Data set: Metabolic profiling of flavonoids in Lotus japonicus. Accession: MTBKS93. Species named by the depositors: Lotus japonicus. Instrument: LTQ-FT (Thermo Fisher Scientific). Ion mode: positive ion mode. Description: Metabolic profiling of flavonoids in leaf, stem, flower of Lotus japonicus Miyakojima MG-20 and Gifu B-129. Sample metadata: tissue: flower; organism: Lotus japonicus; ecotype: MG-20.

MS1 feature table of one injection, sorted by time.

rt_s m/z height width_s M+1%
2220 305.1426 1.2e4 28 -
2220 811.3971 9.7e3 43 -
2220 391.2846 7.3e3 34 -
2220 611.1606 6.3e3 10 -
2220 367.5674 5.1e3 34 -
2222 260.1129 1.5e4 12 -
2222 562.8353 1.4e4 34 -
2222 281.1710 6.5e3 58 -
2225 444.2231 3.3e4 12 -
2225 265.1435 2.0e4 10 -
2225 449.1718 1.5e4 12 -
2225 581.1504 1.2e4 10 -
2225 405.7103 7.3e3 19 -
2225 563.3447 6.5e3 30 -
2225 203.0920 3.7e3 12 -
2228 540.6129 1.7e4 30 62
2228 405.4592 1.4e4 32 -
2228 800.2614 1.2e4 14 -
2228 1119.6832 9.1e3 31 -
2228 203.0938 4.1e3 23 -
2230 378.0303 2.4e4 22 -
2230 1123.6068 2.2e4 56 -
2230 570.3252 1.4e4 31 -
2230 270.1400 4.7e3 16 -
2234 812.4200 1.0e4 34 -
2234 1147.7573 8.2e3 22 -
2234 699.2660 7.6e3 13 -
2234 569.8277 6.2e3 16 -
2234 375.2346 5.5e3 36 -
2234 1123.7966 5.4e3 29 -
2234 559.3525 4.1e3 23 -
2238 224.1856 7.9e3 34 -
2238 1139.6085 7.8e3 39 -
2242 360.6176 2.1e4 12 -
2242 267.2361 8.3e3 29 -
2245 953.1548 2.5e4 21 -
2245 243.5425 1.4e4 21 -
2245 250.2094 1.1e4 68 -
2245 358.0635 9.5e3 35 -
2245 594.2693 7.0e3 17 -
